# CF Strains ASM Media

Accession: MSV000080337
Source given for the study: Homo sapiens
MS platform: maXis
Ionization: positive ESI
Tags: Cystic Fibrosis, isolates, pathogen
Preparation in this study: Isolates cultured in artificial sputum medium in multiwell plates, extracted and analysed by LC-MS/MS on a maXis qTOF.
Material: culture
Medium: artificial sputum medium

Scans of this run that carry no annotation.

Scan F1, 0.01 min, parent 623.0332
125.9925 | 107
207.9534 | 68
248.9924 | 72
253.0040 | 71
269.9395 | 76
270.0099 | 63
286.9315 | 63
287.9496 | 76
300.9314 | 65
331.9548 | 133
333.9477 | 76
336.9553 | 64
349.9702 | 62
351.9604 | 80
353.9586 | 94
371.9715 | 101
391.9753 | 98
393.9716 | 270
395.9689 | 74
411.9792 | 66
415.9792 | 102
427.3487 | 82
455.9908 | 155
469.9424 | 66
475.9935 | 236
477.9903 | 420
478.9662 | 102
494.0007 | 83
497.3320 | 66
525.0599 | 72
540.0056 | 999
541.0020 | 103
558.0201 | 295
559.0152 | 107
564.1176 | 65
623.0353 | 823

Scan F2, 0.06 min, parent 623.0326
146.0084 | 97
170.9668 | 76
184.9659 | 97
186.9610 | 86
267.9389 | 100
269.9410 | 93
274.9355 | 130
277.7043 | 81
289.9450 | 84
329.9579 | 74
331.9578 | 200
333.9539 | 106
336.9539 | 127
349.9670 | 78
351.9589 | 235
352.9503 | 93
393.9735 | 260
395.9633 | 98
413.9877 | 247
415.9708 | 192
416.9821 | 156
435.9825 | 105
455.9871 | 222
457.0061 | 79
457.9821 | 143
475.9940 | 235
477.9938 | 423
478.9930 | 76
487.3026 | 76
495.9905 | 76
540.0090 | 979
540.0957 | 115
541.0102 | 135
558.0151 | 470
559.0243 | 193
623.0345 | 999

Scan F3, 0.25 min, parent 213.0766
78.8838 | 27
82.0649 | 25
82.9479 | 26
96.9234 | 24
111.8918 | 23
129.0453 | 41
131.0560 | 24
141.0583 | 32
142.0523 | 36
143.0560 | 41
144.0692 | 37
157.0794 | 24
167.0636 | 70
167.9209 | 29
168.0365 | 21
168.0694 | 999
168.1108 | 23
169.0716 | 184
170.0798 | 28
172.0604 | 23
181.0778 | 128
182.0847 | 79
183.0906 | 156
184.0959 | 50
193.0786 | 42
196.0647 | 210
197.0720 | 47
208.0622 | 23
211.0885 | 176

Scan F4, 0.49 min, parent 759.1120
93.0738 | 71
121.0655 | 675
122.0723 | 49
138.0934 | 242
138.1238 | 73
147.1225 | 72
204.0901 | 60
226.0486 | 39
477.9828 | 64
540.0156 | 61
577.9637 | 63
589.1957 | 57
622.0264 | 999
623.0291 | 322
624.0245 | 44
722.1438 | 70

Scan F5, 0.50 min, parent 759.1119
121.0666 | 228
122.0697 | 53
138.0931 | 259
139.0961 | 66
258.8359 | 51
572.0105 | 56
622.0285 | 999
622.1361 | 34
622.9556 | 46
623.0340 | 286
624.0259 | 61
632.0071 | 53

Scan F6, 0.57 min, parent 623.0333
188.0171 | 67
204.9802 | 136
248.9161 | 58
250.9199 | 51
268.9887 | 66
269.9370 | 68
289.9458 | 82
290.0033 | 64
290.9266 | 71
293.9517 | 69
307.9516 | 66
331.9563 | 104
349.9692 | 71
351.9597 | 124
354.9407 | 63
371.9756 | 94
373.9590 | 61
391.9838 | 56
393.9735 | 137
413.8918 | 68
413.9832 | 206
415.9721 | 145
416.9621 | 86
438.4746 | 71
455.9899 | 195
475.9954 | 88
477.9944 | 348
478.9701 | 67
496.0146 | 50
538.0123 | 119
540.0079 | 628
541.0030 | 99
556.0875 | 88
558.0176 | 362
619.1705 | 68
623.0296 | 999

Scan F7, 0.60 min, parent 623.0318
99.9966 | 60
161.0735 | 59
185.9485 | 59
191.9586 | 90
204.9780 | 73
232.9300 | 67
247.9397 | 63
252.9325 | 79
286.1148 | 60
289.9479 | 52
292.9252 | 59
296.2396 | 64
311.9505 | 74
333.9612 | 77
351.9662 | 79
354.9809 | 59
391.9739 | 90
393.9667 | 122
408.6752 | 59
413.9754 | 106
415.9704 | 190
418.9786 | 60
455.9921 | 131
475.9975 | 122
477.9910 | 140
478.9812 | 58
519.9965 | 56
540.0093 | 619
541.0016 | 81
558.0201 | 222
579.2747 | 67
602.0231 | 61
620.4126 | 69
621.3008 | 64
621.3488 | 84
623.0361 | 999

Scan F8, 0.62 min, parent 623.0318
52.9019 | 66
101.9963 | 79
136.0631 | 73
152.0564 | 67
227.0036 | 69
266.9398 | 67
274.9385 | 115
290.9319 | 58
291.0016 | 70
297.2325 | 67
309.9523 | 56
311.9441 | 92
331.9598 | 152
351.9577 | 131
354.9487 | 76
373.9735 | 61
391.9671 | 108
393.9742 | 152
395.9735 | 97
413.9782 | 84
415.9714 | 172
416.9620 | 66
455.9865 | 254
456.9961 | 105
475.9917 | 123
477.9900 | 210
478.9931 | 95
480.0630 | 66
520.0031 | 67
540.0063 | 723
541.0117 | 197
542.0092 | 59
558.0168 | 249
565.2090 | 66
620.1204 | 85
623.0325 | 999

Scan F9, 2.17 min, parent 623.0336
115.0426 | 114
157.8279 | 89
168.0010 | 132
182.9679 | 88
183.9587 | 85
216.9992 | 97
267.9300 | 93
268.8158 | 96
269.9413 | 124
289.9472 | 115
292.9221 | 95
307.9467 | 88
309.9472 | 145
327.9687 | 85
331.9567 | 168
336.9464 | 95
351.9616 | 273
352.9499 | 118
371.9764 | 83
393.9693 | 199
395.9673 | 309
413.9825 | 128
415.9704 | 129
416.9789 | 111
455.9902 | 245
457.9800 | 117
475.9900 | 248
477.9925 | 483
539.5383 | 124
539.8093 | 99
540.0084 | 999
541.0089 | 127
542.0095 | 122
558.0187 | 462
621.2149 | 96
623.0312 | 922

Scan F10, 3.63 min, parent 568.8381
93.0490 | 133
115.0861 | 169
145.0707 | 120
148.0548 | 156
160.0433 | 139
169.1470 | 122
170.0634 | 122
183.0809 | 139
199.1817 | 120
200.0355 | 122
203.1230 | 122
213.0882 | 158
213.1192 | 122
216.1421 | 145
229.8337 | 141
230.1143 | 999
231.1198 | 182
242.1573 | 143
267.2212 | 122
270.1178 | 148
309.1107 | 120
310.1461 | 124
329.1687 | 122
342.2544 | 139
350.0728 | 137
350.8915 | 133
372.0986 | 122
406.0852 | 124
436.1175 | 126
445.0632 | 154
468.2403 | 178
469.2353 | 235
480.1115 | 139
481.2744 | 148
481.3224 | 124
521.1184 | 137

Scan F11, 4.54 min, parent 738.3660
115.0356 | 198
127.0861 | 122
159.1142 | 80
168.0217 | 82
188.0797 | 92
189.1280 | 204
205.0911 | 98
227.0965 | 100
247.1071 | 100
251.0065 | 78
258.2065 | 124
269.1679 | 80
349.2736 | 136
415.2313 | 106
461.1032 | 102
461.2697 | 90
474.2747 | 138
514.9246 | 116
543.0071 | 86
549.0828 | 98
558.2645 | 98
586.8777 | 118
613.9411 | 98
634.1983 | 104
638.9529 | 106
643.8563 | 80
644.0131 | 999
644.1539 | 110
645.0054 | 136
646.0031 | 240
646.3252 | 108
646.8206 | 108
658.9853 | 84
661.7949 | 146
706.0284 | 80
735.3291 | 104

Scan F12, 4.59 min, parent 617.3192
102.0686 | 437
116.0705 | 531
123.1197 | 429
125.0062 | 476
136.0804 | 414
137.0794 | 484
144.0669 | 437
151.0791 | 507
159.0913 | 515
162.0894 | 515
197.1315 | 367
212.9191 | 500
218.1370 | 375
223.1804 | 437
248.9731 | 406
255.1112 | 562
259.1306 | 406
269.9334 | 390
291.9342 | 367
352.9434 | 382
353.9535 | 453
368.8590 | 523
381.2236 | 539
388.1948 | 398
391.9713 | 414
408.9968 | 484
412.9622 | 421
416.0704 | 546
416.9589 | 484
434.0611 | 406
455.9317 | 421
457.9884 | 421
462.2908 | 382
468.0486 | 414
469.0641 | 421
540.0052 | 999

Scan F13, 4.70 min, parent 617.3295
72.0489 | 694
112.0561 | 943
115.0939 | 666
116.0706 | 666
120.0860 | 666
136.0712 | 666
157.1321 | 860
176.8756 | 569
185.1661 | 805
202.1046 | 597
222.9014 | 777
224.1079 | 888
228.1133 | 999
257.1058 | 763
273.0269 | 680
310.3878 | 666
316.0483 | 777
363.1585 | 597
380.8823 | 611
385.1812 | 791
433.0057 | 652
457.9928 | 569
458.9760 | 611
491.8816 | 611
496.3267 | 583
506.1710 | 597
515.4890 | 846
525.1491 | 721
525.5161 | 721
540.2271 | 624
542.2897 | 583
568.2617 | 624
571.2415 | 638
599.0568 | 652
614.5890 | 721
615.3160 | 624

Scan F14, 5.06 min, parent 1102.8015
186.0842 | 57
203.1063 | 44
217.1166 | 45
235.0923 | 38
283.9705 | 40
298.1314 | 40
302.1814 | 37
425.2480 | 43
465.5279 | 40
480.9349 | 38
498.9388 | 41
538.9060 | 52
539.8439 | 38
539.9246 | 61
540.9158 | 314
541.9164 | 57
542.9140 | 338
543.9132 | 107
544.9164 | 119
560.8969 | 364
561.9017 | 90
562.8979 | 999
563.0127 | 43
563.1321 | 53
563.8961 | 256
564.8947 | 381
565.8968 | 105
566.9135 | 43
568.8639 | 41
569.1436 | 50
580.9177 | 55
620.9083 | 43
672.9132 | 51
765.7379 | 48
787.7983 | 40
805.4263 | 40

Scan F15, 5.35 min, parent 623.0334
99.9927 | 96
137.0515 | 98
151.0132 | 111
157.1197 | 113
165.0768 | 113
187.0182 | 103
201.0096 | 100
206.9745 | 122
207.9910 | 98
244.9529 | 95
248.9827 | 116
268.9935 | 95
290.0050 | 126
290.9274 | 188
296.9724 | 106
311.9507 | 166
331.9552 | 140
346.1197 | 101
348.8135 | 96
351.9661 | 134
374.0202 | 114
393.9727 | 232
403.1727 | 98
413.9749 | 145
415.9727 | 178
442.7267 | 96
457.9860 | 105
475.9953 | 129
477.9895 | 459
540.0101 | 891
540.0687 | 96
541.0070 | 129
558.0147 | 320
613.2692 | 105
621.2331 | 103
623.0330 | 999

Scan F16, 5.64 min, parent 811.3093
130.1070 | 51
175.1353 | 43
185.9326 | 46
195.0405 | 70
224.9273 | 52
225.0108 | 46
233.0913 | 43
264.8484 | 59
283.1138 | 47
336.1266 | 56
344.1627 | 47
346.8564 | 49
366.1806 | 52
377.1598 | 57
409.1640 | 45
415.2905 | 54
422.2332 | 53
423.2380 | 60
425.1390 | 999
425.2025 | 52
425.2401 | 67
426.0686 | 53
426.1425 | 377
427.1374 | 197
427.2059 | 47
508.2624 | 49
529.3561 | 51
553.5179 | 56
580.2713 | 52
602.9611 | 45
658.0124 | 51
717.0057 | 49
730.4497 | 45
731.0139 | 47
769.4451 | 44
772.8786 | 46

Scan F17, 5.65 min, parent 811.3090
136.0343 | 91
149.0266 | 102
160.8973 | 90
184.0764 | 98
283.2309 | 106
296.0793 | 91
304.9629 | 84
346.1607 | 79
352.9993 | 93
355.1613 | 111
355.2512 | 111
367.1970 | 90
373.1902 | 102
377.9710 | 107
409.1668 | 111
418.9834 | 90
425.1357 | 999
425.2402 | 113
426.0850 | 86
426.1370 | 294
427.1471 | 90
442.2797 | 79
487.1719 | 91
531.2697 | 100
536.7130 | 81
547.9108 | 84
575.5023 | 229
615.0236 | 98
631.0648 | 107
634.0045 | 81
635.4518 | 109
643.3635 | 111
668.9904 | 91
683.1074 | 90
756.3941 | 83
760.9495 | 100

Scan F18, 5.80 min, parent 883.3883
74.0247 | 79
132.1464 | 78
257.1155 | 101
267.2313 | 76
281.0937 | 71
337.0600 | 62
344.9447 | 73
355.1535 | 96
358.3336 | 81
359.8818 | 67
366.3021 | 84
398.8577 | 71
417.1946 | 95
431.2002 | 76
432.2172 | 66
445.1099 | 86
448.2566 | 123
449.2757 | 91
453.1888 | 999
453.2614 | 64
453.7996 | 83
454.1927 | 261
455.1090 | 74
455.1944 | 73
506.3323 | 89
520.9829 | 76
527.1170 | 73
533.0071 | 69
553.9619 | 69
565.8147 | 108
623.0253 | 78
750.8273 | 66
752.9041 | 93
804.9583 | 67
809.0297 | 74
846.1638 | 66

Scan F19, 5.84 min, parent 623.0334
125.9883 | 131
192.0674 | 147
203.1374 | 118
245.9432 | 122
272.9416 | 133
289.9550 | 233
290.9310 | 127
291.9433 | 188
292.9242 | 131
315.1592 | 237
331.1415 | 184
331.9538 | 188
332.1414 | 131
351.9666 | 127
353.9743 | 225
354.9398 | 167
379.2817 | 135
393.9760 | 202
396.9701 | 131
415.9749 | 290
416.9613 | 131
416.9924 | 139
433.6803 | 120
447.2007 | 122
455.9921 | 153
457.9822 | 174
459.0995 | 122
475.9944 | 184
477.9905 | 425
478.0836 | 122
518.7256 | 149
540.0070 | 988
541.0105 | 143
558.0209 | 494
602.0284 | 180
623.0339 | 999

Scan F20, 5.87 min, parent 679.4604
123.0426 | 78
133.9716 | 89
140.0041 | 74
148.9633 | 83
158.0154 | 74
163.9345 | 85
176.0438 | 74
240.1389 | 68
256.8541 | 97
261.0413 | 77
271.0859 | 77
289.1490 | 74
292.8996 | 95
298.1656 | 88
300.1942 | 85
315.8788 | 68
348.1714 | 92
363.2646 | 74
365.2526 | 66
366.1763 | 95
389.1316 | 80
406.1917 | 77
411.2957 | 83
419.2369 | 125
437.1877 | 108
443.1365 | 66
459.1251 | 83
485.3609 | 86
514.7942 | 68
529.7672 | 89
551.0133 | 83
577.0333 | 71
584.4152 | 97
586.1945 | 85
622.0231 | 98
679.4608 | 999

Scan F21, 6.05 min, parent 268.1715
84.0799 | 121
105.0363 | 197
111.0484 | 103
112.9946 | 101
128.0585 | 96
130.0634 | 274
154.0675 | 117
156.0775 | 107
158.0156 | 136
158.0599 | 149
159.0711 | 549
160.0738 | 111
161.0738 | 124
167.0700 | 98
168.0831 | 256
169.0937 | 111
170.0663 | 145
172.0778 | 274
173.0828 | 113
177.0052 | 107
177.0431 | 165
178.0410 | 145
183.0678 | 350
184.0758 | 496
185.0868 | 159
186.0914 | 151
192.8038 | 109
196.0770 | 320
198.0875 | 163
199.0982 | 107
200.1118 | 132
205.1285 | 98
210.0913 | 999
211.1002 | 262
222.0863 | 111
224.1053 | 174

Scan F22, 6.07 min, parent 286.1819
103.0565 | 235
125.0063 | 151
129.0688 | 119
132.0453 | 270
144.0502 | 142
149.0629 | 174
150.9571 | 149
156.0828 | 153
157.0549 | 160
157.0923 | 142
158.0594 | 290
159.0691 | 238
160.0750 | 185
162.0577 | 306
168.0837 | 215
171.0741 | 155
171.1177 | 142
172.0792 | 464
174.0580 | 130
176.0748 | 224
183.0698 | 386
184.0763 | 999
185.0849 | 215
186.0596 | 176
196.0735 | 144
197.0875 | 137
198.0934 | 937
198.1288 | 128
199.0980 | 206
202.0821 | 137
212.1071 | 384
226.1205 | 128
227.1447 | 135
240.1419 | 466
241.1566 | 140
286.1791 | 249

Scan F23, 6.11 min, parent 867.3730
164.9440 | 23
184.0803 | 31
184.1666 | 20
213.1311 | 28
301.1042 | 23
313.3261 | 22
415.2059 | 20
437.1939 | 97
438.2015 | 46
450.2494 | 22
453.1693 | 999
454.1711 | 290
454.2612 | 25
455.1692 | 107
456.1665 | 22
456.2079 | 24
457.2062 | 20
485.2997 | 20
749.5096 | 21

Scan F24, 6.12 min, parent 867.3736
112.9480 | 24
119.0861 | 27
135.0898 | 37
151.0083 | 23
159.1093 | 28
195.0959 | 31
244.2161 | 42
314.9257 | 28
351.0632 | 37
351.2457 | 26
437.1933 | 172
437.2571 | 23
438.2021 | 32
439.2036 | 32
451.1888 | 56
451.3299 | 25
453.1676 | 999
453.2231 | 45
453.2788 | 28
454.1721 | 298
455.1678 | 110
456.1799 | 40
457.1892 | 23
464.9405 | 29
489.1521 | 32
535.1109 | 29
553.0404 | 26
582.0486 | 25
603.5463 | 28
605.5339 | 53
606.2108 | 26
673.2742 | 25
737.9951 | 25
739.2377 | 27
740.0703 | 26
863.4886 | 25

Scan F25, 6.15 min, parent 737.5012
88.0388 | 70
115.0384 | 81
133.0642 | 72
142.9477 | 67
151.0131 | 110
175.1361 | 107
176.8729 | 66
184.0745 | 330
237.0529 | 97
278.8715 | 66
311.2674 | 87
373.2625 | 76
381.2158 | 66
395.1896 | 79
398.7978 | 93
422.2114 | 64
423.3150 | 79
426.3018 | 73
434.6700 | 73
437.0189 | 87
437.1946 | 460
438.2030 | 110
451.2197 | 67
467.0771 | 73
549.2646 | 63
562.0189 | 103
585.2706 | 64
590.0170 | 75
612.9833 | 76
636.9999 | 69
644.0163 | 127
666.0668 | 66
672.3765 | 81
699.8150 | 67
719.0552 | 73
737.5023 | 999

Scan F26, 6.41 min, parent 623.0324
125.9894 | 129
200.1424 | 118
208.9638 | 133
242.9253 | 127
243.9364 | 164
261.1504 | 129
289.1455 | 122
289.9389 | 170
309.2086 | 129
310.2021 | 125
312.9777 | 127
331.9550 | 122
349.0657 | 123
351.9585 | 123
352.9468 | 116
363.2871 | 141
371.9770 | 116
393.9742 | 197
395.9764 | 125
413.9781 | 166
415.9746 | 185
436.3750 | 129
455.9916 | 235
457.0019 | 125
458.0076 | 118
475.9959 | 139
476.0514 | 122
477.9906 | 534
478.9958 | 154
479.0879 | 135
520.0005 | 129
540.0074 | 937
541.0135 | 166
558.0266 | 326
620.7691 | 170
623.0323 | 999

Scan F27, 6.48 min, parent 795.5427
117.0925 | 79
176.1523 | 84
234.1792 | 82
252.1391 | 89
277.1851 | 86
282.2718 | 69
291.2084 | 79
293.2031 | 75
323.1778 | 99
325.2784 | 264
331.0874 | 72
338.2403 | 86
362.2847 | 86
363.2539 | 105
369.2303 | 86
373.1866 | 77
407.2990 | 77
419.6797 | 72
427.2432 | 79
451.1681 | 79
460.2767 | 75
473.1955 | 77
516.2407 | 113
518.2241 | 70
520.0857 | 72
550.1188 | 70
655.5522 | 69
679.0128 | 70
681.2990 | 81
715.4581 | 74
746.8466 | 89
781.4019 | 69
782.3691 | 74
793.1481 | 75
793.4728 | 72
795.5458 | 999

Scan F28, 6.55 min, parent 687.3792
108.1494 | 100
120.0860 | 108
183.0219 | 82
190.1218 | 85
208.0913 | 125
227.1985 | 113
251.1264 | 87
269.0247 | 95
292.1720 | 100
310.1077 | 83
312.2538 | 85
323.1620 | 160
324.1700 | 217
325.3248 | 80
335.1567 | 177
336.1511 | 95
343.3456 | 113
353.1595 | 297
354.1687 | 93
371.1687 | 102
371.2184 | 95
385.2277 | 88
409.1909 | 999
410.1948 | 200
411.1908 | 80
413.1845 | 87
424.3587 | 83
466.1884 | 110
503.2593 | 88
507.2494 | 87
540.2687 | 85
593.1793 | 100
595.3234 | 88
595.3580 | 102
647.0131 | 93
685.4457 | 103

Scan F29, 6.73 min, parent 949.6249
104.1092 | 194
184.0839 | 118
263.1201 | 94
278.7554 | 122
349.2218 | 76
419.0926 | 87
443.0945 | 83
444.2837 | 76
454.3004 | 177
469.2492 | 79
476.2728 | 68
478.3322 | 188
496.1805 | 74
496.3420 | 999
496.4120 | 155
497.3447 | 617
497.4388 | 96
498.2848 | 70
498.3498 | 109
500.2625 | 115
500.3603 | 90
506.3140 | 90
518.3225 | 338
519.3329 | 177
588.7142 | 68
624.2012 | 90
643.2212 | 68
644.5983 | 78
656.5894 | 94
668.8607 | 79
744.1528 | 90
834.4771 | 90
886.4667 | 109
901.0263 | 90
916.4204 | 79
929.5070 | 98

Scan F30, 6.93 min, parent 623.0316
110.0700 | 119
120.0707 | 152
122.0004 | 121
177.1637 | 119
246.9884 | 125
252.9345 | 117
259.1400 | 125
277.2108 | 125
283.0206 | 574
290.9243 | 206
293.9311 | 133
319.2368 | 169
327.3311 | 167
331.0033 | 125
333.1913 | 125
339.2491 | 146
339.3004 | 152
351.9596 | 192
365.1345 | 234
376.2402 | 204
393.9697 | 190
399.0398 | 121
413.9761 | 215
415.9731 | 202
432.8275 | 127
455.9921 | 225
457.9831 | 259
459.9301 | 148
475.9958 | 230
477.9908 | 438
539.9402 | 140
540.0076 | 999
541.0144 | 157
541.0811 | 119
558.0277 | 140
623.0302 | 991
